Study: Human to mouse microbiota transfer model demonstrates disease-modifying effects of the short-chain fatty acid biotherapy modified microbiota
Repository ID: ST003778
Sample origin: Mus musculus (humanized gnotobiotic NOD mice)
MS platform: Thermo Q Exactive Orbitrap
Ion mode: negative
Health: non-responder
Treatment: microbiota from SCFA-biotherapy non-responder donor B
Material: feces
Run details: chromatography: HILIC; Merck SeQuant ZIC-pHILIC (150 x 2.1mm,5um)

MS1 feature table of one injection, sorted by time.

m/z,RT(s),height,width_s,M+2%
191.0019,555,3.8e5,15,-
179.0349,556,2.9e6,18,-
223.0641,556,1.3e6,18,-
833.8766,556,8.5e5,20,-
174.0559,556,6.7e5,14,-
413.1572,556,5.9e5,32,-
251.0230,556,4.6e5,14,-
599.1504,556,4.1e5,63,-
284.1257,556,3.2e5,15,-
285.0615,557,9.2e5,50,-
428.1789,557,4.1e5,49,-
112.0402,557,4.0e5,30,-
148.0072,557,2.7e5,14,-
326.0880,557,2.6e5,11,-
134.0471,558,1.7e6,16,-
236.1038,558,1.2e6,18,-
182.0458,558,1.1e6,20,-
270.0707,558,6.8e5,23,-
239.1034,558,6.0e5,18,-
167.0018,558,5.9e5,11,-
466.2027,558,4.8e5,14,-
191.0825,558,4.8e5,20,-
273.0977,558,3.1e5,22,-
183.1025,558,3.0e5,10,-
222.9740,558,3.0e5,14,-
369.0493,558,2.9e5,9,-
184.0615,559,1.3e6,18,-
371.2183,559,1.1e6,63,-
114.0559,559,1.0e6,25,-
235.0700,559,6.4e5,20,-
210.0407,559,5.7e5,15,-
407.1569,559,4.4e5,15,-
248.0565,559,4.3e5,13,-
385.2564,559,4.1e5,35,-
173.0454,560,2.0e6,35,-
357.2504,560,4.7e5,35,-
374.1575,560,3.2e5,20,-
224.0922,560,3.2e5,24,-
327.1675,560,3.0e5,22,-
238.0831,560,1.7e6,20,-
195.0774,560,7.4e5,22,-
159.0774,560,4.1e5,23,-
705.3408,560,3.6e5,13,-
303.0597,560,3.2e5,12,-
337.1404,560,2.9e5,26,-
166.0179,561,4.4e5,11,-
607.1297,561,4.3e5,29,-
663.8094,561,3.0e5,10,-
121.0582,562,9.1e5,15,-
390.0496,562,4.6e5,14,-
282.0609,562,4.0e5,25,-
453.1007,563,3.5e5,20,-
110.9756,564,2.8e6,14,-
276.0736,564,1.9e6,17,-
121.0294,564,7.9e5,17,-
370.1135,564,7.2e5,19,-
301.0924,564,3.4e5,28,-
799.1708,564,3.2e5,19,-
242.0251,564,2.6e5,11,-
116.0716,565,9.9e5,26,-
293.1436,565,8.8e5,21,-
430.0656,565,7.0e5,13,-
212.0927,565,5.5e5,33,-
225.0399,565,5.4e5,19,-
200.0646,565,4.7e5,21,-
173.0930,565,4.4e5,22,-
316.0343,565,3.4e5,6,-
229.0826,565,2.8e5,60,-
212.0564,566,1.8e6,21,-
223.1085,566,8.7e5,21,-
399.0814,566,7.6e5,20,-
213.0516,566,4.6e5,18,-
123.0562,566,2.9e5,30,-
424.5786,566,2.7e5,9,-
150.0559,567,9.9e5,34,-
253.1306,567,4.0e5,29,-
249.0983,567,3.6e5,67,-
381.1301,567,3.3e5,33,-
264.0873,567,2.6e5,7,-
267.0482,568,1.1e6,20,-
359.0977,568,5.6e5,24,-
306.0960,568,3.4e5,23,-
331.1501,568,3.3e5,6,-
147.0568,568,2.8e5,33,-
126.0196,569,2.1e6,19,-
204.0511,569,1.7e6,20,-
273.0619,569,1.3e6,23,-
332.0776,569,1.2e6,18,-
135.0450,569,1.0e6,29,-
308.0846,569,7.9e5,15,-
240.0280,569,6.2e5,15,-
173.0648,569,4.6e5,42,-
384.1295,569,3.7e5,50,-
324.1393,569,3.6e5,25,-
153.0376,569,3.3e5,16,-
181.0635,569,3.0e5,5,-
368.1205,569,2.6e5,13,-
213.0880,570,7.7e5,21,-
321.0825,570,4.8e5,35,-
404.1733,570,4.3e5,19,-
201.0515,570,3.8e5,20,-
389.1082,570,3.1e5,21,-
181.0673,570,3.1e5,15,-
386.1088,570,5.4e5,15,-
290.0967,570,4.1e5,13,-
186.0407,570,3.5e5,25,-
372.1294,570,3.2e5,37,-
214.1196,570,2.8e5,15,-
246.0981,571,1.6e6,37,-
163.0400,571,7.8e5,15,-
144.1029,571,6.6e5,20,-
358.1130,571,6.2e5,31,-
221.0456,571,4.5e5,18,-
436.1090,571,2.9e5,6,-
293.0335,571,2.6e5,14,-
203.1036,572,1.2e6,33,-
356.1477,572,8.5e5,22,-
342.1668,572,4.5e5,65,-
392.1462,572,4.2e5,27,-
271.1304,572,3.0e5,40,-
231.0509,573,2.5e6,20,-
403.1715,573,2.1e6,59,-
278.0694,573,4.8e5,29,-
368.0990,573,4.5e5,36,-
203.0325,573,3.4e5,15,-
340.1396,573,3.2e5,30,-
181.0372,573,3.1e5,5,-
265.0932,573,2.8e5,36,-
413.1642,573,2.7e5,10,-
164.0578,574,2.2e6,15,-
198.0230,574,6.8e5,13,-
329.1033,574,6.7e5,17,-
229.0978,574,3.2e5,19,-
246.0614,574,3.1e5,17,-
326.0878,574,2.7e5,14,-
230.0753,574,2.7e5,12,-
270.1104,575,8.9e5,88,-
187.0247,575,7.0e5,32,-
112.0515,575,3.5e5,25,-
162.0231,575,2.9e5,12,-
313.1143,575,2.7e5,22,-
266.0664,575,2.7e5,22,-
209.0565,575,2.6e5,8,-
323.1368,576,2.2e6,44,-
190.0719,576,1.9e6,39,-
281.0882,576,3.4e5,43,-
231.0874,576,2.9e5,51,-
242.0126,576,2.6e5,14,-
335.1454,576,2.6e5,20,-
307.1297,577,1.1e6,17,-
233.0125,577,5.3e5,13,-
273.0877,577,5.2e5,12,-
279.0178,577,3.5e5,15,-
320.0801,577,3.4e5,28,-
388.1233,577,3.2e5,39,-
125.0355,577,2.6e5,12,-
276.0516,578,3.6e5,30,-
180.9812,578,3.4e5,25,-
372.1885,578,3.3e5,20,-
410.1555,578,2.7e5,14,-
479.2867,578,2.6e5,9,-
222.0775,579,1.6e6,15,-
211.0279,579,8.9e5,18,-
325.1404,579,2.9e5,32,-
231.1236,580,1.7e6,21,-
191.0018,580,1.2e6,15,-
353.0870,580,6.7e5,17,-
398.0746,580,5.0e5,26,-
100.0039,580,3.8e5,15,-
262.1295,580,2.7e5,21,-
274.1410,580,5.2e5,69,-
206.0126,580,5.0e5,19,-
214.0356,580,3.6e5,30,-
220.0364,580,3.4e5,20,-
210.0880,580,3.0e5,17,-
191.0197,580,3.0e5,13,-
157.0141,580,2.7e5,29,-
342.1323,580,2.7e5,14,-
247.0458,580,2.6e5,22,-
160.0614,581,2.3e6,36,-
89.0242,581,1.3e6,5,-
282.1099,581,6.7e5,63,-
236.0565,581,5.8e5,15,-
449.1303,581,5.7e5,31,-
261.0981,581,4.6e5,60,-
110.9578,581,4.0e5,15,-
360.1282,581,2.7e5,30,-
245.0933,582,1.8e6,17,-
193.0723,582,4.0e5,26,-
343.1506,583,4.0e5,20,-
412.0551,583,2.8e5,13,-
216.0509,584,1.1e6,15,-
198.0880,584,6.2e5,35,-
207.0295,584,3.9e5,5,-
477.1289,584,3.1e5,10,-
440.1417,584,2.8e5,20,-
262.0387,584,2.8e5,40,-
176.9861,585,6.3e5,12,-
376.1207,585,2.9e5,12,-
659.3318,586,5.8e5,20,-
